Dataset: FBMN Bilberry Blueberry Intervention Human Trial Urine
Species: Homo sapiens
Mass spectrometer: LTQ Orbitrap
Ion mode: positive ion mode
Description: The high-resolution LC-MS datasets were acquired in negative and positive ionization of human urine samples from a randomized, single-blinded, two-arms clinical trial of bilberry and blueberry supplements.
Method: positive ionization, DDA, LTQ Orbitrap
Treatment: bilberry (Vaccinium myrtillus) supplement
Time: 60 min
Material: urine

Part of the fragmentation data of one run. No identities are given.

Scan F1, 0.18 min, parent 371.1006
94.867 : 88
131.894 : 103
131.908 : 88
131.917 : 104
131.937 : 160
131.980 : 117
131.992 : 133
168.015 : 86
173.029 : 74
197.018 : 74
197.040 : 115
197.078 : 122
197.137 : 125
197.157 : 101
197.198 : 125
199.210 : 74
200.028 : 128
270.144 : 74
325.879 : 109
340.804 : 104
340.839 : 74
340.936 : 208
340.976 : 345
341.075 : 92
342.884 : 194
352.834 : 87
353.110 : 97
355.070 : 999

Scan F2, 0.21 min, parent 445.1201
120.091 : 145
131.913 : 93
131.926 : 75
131.950 : 163
132.010 : 140
132.035 : 88
132.056 : 124
142.918 : 128
172.932 : 101
197.028 : 77
197.054 : 99
197.068 : 120
197.106 : 181
197.158 : 130
197.181 : 84
197.208 : 121
197.226 : 124
199.211 : 151
200.029 : 191
244.042 : 75
270.205 : 177
325.918 : 87
326.039 : 90
340.956 : 503
342.881 : 156
352.920 : 142
409.303 : 111
429.089 : 999

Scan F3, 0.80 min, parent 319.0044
94.887 : 114
120.091 : 100
131.891 : 79
131.903 : 90
131.924 : 144
131.952 : 120
131.982 : 82
131.989 : 77
132.015 : 67
132.033 : 77
167.999 : 68
170.980 : 74
196.991 : 82
197.022 : 105
197.041 : 106
197.070 : 130
197.111 : 155
197.173 : 165
197.255 : 132
199.210 : 121
200.025 : 182
204.888 : 170
214.917 : 942
258.972 : 999
270.201 : 156
276.982 : 149
280.931 : 79
283.775 : 70

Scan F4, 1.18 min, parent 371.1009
94.864 : 107
120.062 : 167
131.910 : 106
131.937 : 117
131.983 : 93
131.987 : 93
142.884 : 77
168.012 : 78
172.891 : 81
197.022 : 113
197.042 : 104
197.081 : 126
197.127 : 106
197.156 : 149
197.186 : 89
197.223 : 73
197.241 : 99
200.028 : 175
270.139 : 171
325.851 : 79
325.876 : 85
340.823 : 110
340.924 : 236
340.966 : 340
342.879 : 155
348.922 : 90
352.832 : 154
355.069 : 999

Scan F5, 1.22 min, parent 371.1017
94.872 : 59
120.073 : 50
131.868 : 48
131.901 : 55
131.913 : 67
131.922 : 68
131.943 : 96
131.968 : 66
131.984 : 108
170.979 : 48
197.050 : 95
197.086 : 111
197.132 : 112
197.162 : 75
197.204 : 94
197.230 : 87
197.248 : 88
199.205 : 90
200.028 : 126
270.160 : 67
325.886 : 57
340.935 : 347
341.038 : 55
342.875 : 140
348.937 : 67
352.855 : 75
352.893 : 62
355.069 : 999

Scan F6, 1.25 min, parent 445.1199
131.894 : 90
131.907 : 86
131.919 : 120
131.939 : 96
131.962 : 104
131.980 : 69
132.005 : 68
132.027 : 91
168.014 : 76
170.972 : 72
197.042 : 101
197.063 : 71
197.081 : 76
197.094 : 79
197.122 : 148
197.193 : 95
197.220 : 105
197.242 : 67
199.208 : 75
200.028 : 180
270.159 : 125
325.715 : 80
325.853 : 72
340.915 : 446
342.885 : 130
352.862 : 130
409.236 : 121
429.088 : 999

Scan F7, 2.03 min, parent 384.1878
120.069 : 58
131.935 : 60
131.947 : 41
131.978 : 41
132.001 : 64
132.054 : 39
132.098 : 45
197.065 : 54
197.085 : 55
197.122 : 39
197.144 : 55
197.165 : 64
197.206 : 45
197.224 : 43
197.251 : 50
199.210 : 55
200.026 : 66
225.098 : 68
253.092 : 54
270.156 : 65
325.904 : 51
340.927 : 218
341.032 : 40
342.870 : 85
352.856 : 88
366.130 : 37
366.177 : 999
367.159 : 40

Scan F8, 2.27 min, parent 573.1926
168.004 : 44
171.000 : 48
172.917 : 54
197.104 : 64
197.126 : 85
197.166 : 108
197.212 : 124
197.242 : 75
199.208 : 64
200.029 : 133
270.183 : 134
326.014 : 55
326.114 : 46
326.191 : 56
340.864 : 43
340.963 : 350
342.418 : 43
342.784 : 61
342.865 : 91
352.892 : 84
397.160 : 999
409.274 : 53
466.677 : 134
474.986 : 93
480.317 : 55
535.268 : 43
555.192 : 45
571.623 : 218

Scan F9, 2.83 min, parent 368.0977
120.066 : 45
131.883 : 58
131.893 : 72
131.914 : 102
131.944 : 80
131.970 : 57
132.066 : 45
138.848 : 44
170.978 : 45
196.976 : 52
197.004 : 66
197.025 : 65
197.043 : 61
197.055 : 74
197.098 : 97
197.126 : 55
197.163 : 98
197.239 : 67
199.209 : 74
200.025 : 100
206.045 : 999
270.143 : 83
280.150 : 46
325.811 : 56
340.853 : 57
340.896 : 298
342.864 : 85
352.848 : 86

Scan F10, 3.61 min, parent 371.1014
94.868 : 96
120.067 : 114
131.842 : 85
131.861 : 140
131.891 : 109
131.907 : 120
131.916 : 87
131.926 : 85
196.935 : 80
196.944 : 86
196.965 : 105
196.980 : 82
197.018 : 140
197.049 : 83
197.079 : 115
197.130 : 77
197.160 : 115
197.213 : 80
200.026 : 148
270.150 : 163
325.673 : 106
325.802 : 78
340.870 : 76
340.923 : 416
342.872 : 133
348.905 : 110
352.850 : 140
355.069 : 999

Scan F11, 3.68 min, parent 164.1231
70.897 : 67
70.907 : 52
70.912 : 90
70.916 : 105
70.926 : 122
70.933 : 78
70.937 : 58
70.945 : 100
70.951 : 59
70.960 : 64
70.972 : 48
70.975 : 44
70.986 : 52
70.990 : 63
71.003 : 72
71.008 : 44
122.027 : 212
122.090 : 55
131.848 : 49
131.863 : 46
131.921 : 69
133.083 : 73
134.090 : 88
136.106 : 685
137.112 : 999
145.084 : 140
146.027 : 77
146.090 : 110

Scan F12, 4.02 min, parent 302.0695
70.916 : 119
70.921 : 143
70.928 : 193
70.932 : 212
70.940 : 155
70.945 : 91
70.954 : 250
70.958 : 178
70.972 : 186
70.977 : 92
70.988 : 182
71.000 : 101
71.003 : 133
71.007 : 99
71.017 : 110
71.020 : 109
94.881 : 92
131.920 : 154
131.950 : 93
131.974 : 135
197.015 : 99
197.052 : 111
197.109 : 143
197.170 : 125
197.248 : 126
200.027 : 160
270.195 : 131
285.042 : 999
